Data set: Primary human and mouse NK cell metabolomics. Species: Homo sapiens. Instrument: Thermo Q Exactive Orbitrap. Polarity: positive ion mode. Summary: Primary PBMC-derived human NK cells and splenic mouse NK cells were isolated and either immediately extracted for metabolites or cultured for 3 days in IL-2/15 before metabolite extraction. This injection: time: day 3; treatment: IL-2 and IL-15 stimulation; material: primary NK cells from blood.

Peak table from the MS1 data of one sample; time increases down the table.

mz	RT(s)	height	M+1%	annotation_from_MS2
152.031	445	5.3e5	-
152.093	445	4.8e5	-
130.056	445	3.3e5	-
147.084	445	2.9e5	-
130.058	445	2.3e5	-
147.086	445	2.0e5	-
146.092	445	1.9e5	-
146.081	445	1.5e5	-
130.045	448	9.2e5	-
191.040	448	1.4e5	-
348.069	451	6.9e6	10
133.060	451	4.3e5	-
136.062	451	3.7e5	-
123.055	451	3.3e5	13
559.157	455	5.5e5	21
370.051	455	3.9e5	12	adenosine 5'-monophosphate, C10H14N5O7P [M+Na]+
123.055	458	6.7e5	7
664.115	458	6.2e5	25
332.561	458	1.6e5	-
156.077	461	2.6e6	-	histidine, C6H9N3O2 [M+H]+
104.071	461	1.9e5	-
106.050	464	1.1e6	3
234.076	464	7.6e5	7	C7H17NNaO4S+
202.068	464	4.7e5	-
391.173	464	2.6e5	-
88.040	464	1.8e5	-
250.050	464	1.7e5	-
127.039	464	1.4e5	-
162.076	467	8.0e6	7	C6H12NO4+
144.065	467	1.6e6	7	C6H10NO3+
227.113	467	1.3e6	9
102.055	467	1.0e6	-
180.086	467	5.2e5	5
219.097	467	4.7e5	-
365.104	467	2.3e5	13
97.029	467	2.1e5	-
126.055	467	1.5e5	-
115.039	467	1.3e5	-
308.090	471	1.2e6	10
216.063	471	9.7e5	5
238.044	471	6.7e5	4
330.072	471	5.8e5	11
276.118	471	4.6e5	10
298.100	471	2.2e5	-
260.026	471	1.3e5	-
84.045	474	5.9e6	4
364.120	474	4.8e5	-
342.138	474	4.7e5	-
148.053	474	2.9e5	-
323.144	474	2.1e5	16
148.060	477	5.9e7	6	glutamic acid, C5H9NO4 [M+H]+
130.050	477	2.3e7	6
102.055	477	6.5e6	5
170.042	477	8.0e5	5
159.076	477	7.2e5	8	C6H11N2O3+
192.024	477	3.1e5	-
399.128	477	2.2e5	-
149.057	477	2.0e5	-
171.076	477	2.0e5	-
152.032	477	1.9e5	-
120.044	477	1.8e5	-
317.082	477	1.6e5	-
85.029	477	1.3e5	-
176.103	480	4.9e5	-	Citrulline, C6H13N3O3 [M+H]+
249.107	480	2.9e5	-
306.128	480	1.6e5	-
198.084	480	1.6e5	-
130.045	480	1.5e5	-
399.143	483	1.2e6	13
185.070	483	5.1e5	-
146.982	483	1.5e5	-
184.073	486	1.7e8	6	C5H15NO4P+
367.138	486	8.7e6	11	C10H29N2O8P2+
206.055	486	2.6e6	6
125.000	486	7.8e5	-
389.120	486	5.9e5	-
222.028	486	2.5e5	-
104.107	486	2.0e5	-
86.097	486	1.5e5	-
395.160	489	9.7e5	15
184.066	489	7.4e5	-
427.105	489	4.5e5	13
184.062	489	3.8e5	-
184.060	489	1.6e5	-
134.045	493	3.5e6	5
262.050	493	1.8e6	3
88.040	493	9.0e5	-
74.024	493	2.1e5	-
361.074	493	1.4e5	-
547.186	499	5.9e5	20
310.113	502	2.7e6	10
292.102	502	1.7e6	10	C11H18NO8+
144.065	502	3.1e5	-
180.087	505	1.0e6	6
276.118	505	1.0e6	10
110.071	505	3.0e5	-
98.985	505	2.6e5	-
398.878	505	2.6e5	65
342.117	505	2.2e5	-
276.195	505	1.9e5	-	C17H26NO2+
173.021	505	1.8e5	-
521.217	505	1.6e5	19
245.113	505	1.5e5	-
342.139	509	3.6e7	14
364.120	509	2.0e7	14	C12H23NNaO10+
380.094	509	1.1e6	13
192.032	509	9.0e5	6
222.097	509	8.0e5	8	C8H16NO6+
324.128	509	5.2e5	14	C12H22NO9+
205.082	509	3.6e5	-
85.028	509	1.3e5	-
575.208	512	8.7e5	24
146.027	512	4.8e5	-	C5H8NO2S+
214.098	512	1.5e5	-
241.031	515	2.4e6	6	Cystine, C6H12N2O4S2 [M+H]+
263.013	518	2.7e5	-
204.086	518	2.3e5	-
608.087	518	1.9e5	-
231.097	518	1.7e5	-
428.036	521	2.1e6	11
450.018	521	2.6e5	-
203.052	528	8.9e5	6
142.026	532	2.2e6	2
234.077	532	1.2e6	7
283.045	532	6.3e5	-
104.107	535	1.3e6	-
164.008	535	4.0e5	-
305.027	535	2.8e5	-
105.110	538	3.6e5	-
250.050	538	2.0e5	7
104.107	549	9.3e7	0
105.110	549	5.1e6	2
104.112	552	2.5e5	-
324.058	552	1.4e5	-
104.107	555	4.1e7	0
337.171	559	9.6e5	14
265.111	562	9.3e5	12	C12H17N4OS+
122.071	562	6.6e5	7	C6H8N3+
144.048	562	2.4e5	-
405.008	572	3.4e5	10	C9H15N2O12P2+
243.026	572	1.8e5	-
364.064	579	2.7e5	-
617.947	579	2.3e5	-
199.032	579	2.0e5	-
618.072	579	2.0e5	-
617.821	579	1.8e5	69
706.224	579	1.4e5	-
508.002	583	1.8e6	12
529.970	583	1.5e6	24
213.098	583	1.2e6	-
214.090	583	7.4e5	7
134.045	583	5.3e5	-
177.050	583	2.1e5	-
618.197	583	1.5e5	-
570.997	583	1.4e5	23
427.094	586	2.3e6	14
203.150	589	1.9e5	-
309.165	596	2.5e5	12	C12H25N2O7+
112.087	596	1.9e5	6
709.933	613	7.4e5	4
710.076	613	7.3e5	3
709.789	613	5.1e5	8
710.219	613	5.0e5	5
621.317	613	3.9e5	4
710.362	613	3.6e5	5
621.442	613	3.5e5	4
828.087	613	3.3e5	9
621.568	613	2.9e5	-
621.192	613	2.7e5	65
827.919	613	2.5e5	118
828.421	613	2.2e5	11
993.504	613	1.9e5	13
709.646	613	1.9e5	42
993.705	613	1.9e5	8
710.505	613	1.7e5	12
993.304	613	1.5e5	35
621.066	613	1.4e5	21
993.905	613	1.4e5	-
257.005	620	3.4e5	-	C6H10O9P+
712.504	620	2.5e5	8
712.361	624	3.5e5	6
712.218	624	3.3e5	9
712.074	624	2.4e5	13
623.317	624	1.9e5	9
623.442	624	1.7e5	7
712.647	624	1.6e5	11
623.191	624	1.5e5	51
623.567	624	1.3e5	7
830.753	624	1.3e5	80
613.158	627	4.2e5	25
307.082	627	2.8e5	21
157.170	634	5.4e5	10
210.061	640	3.4e5	7
407.030	640	2.4e5	20
104.071	640	1.7e5	4	C4H10NO2+
215.016	643	5.7e6	7
256.030	643	9.2e5	12
444.030	643	2.2e5	12
193.034	643	1.9e5	-
147.029	643	1.8e5	-
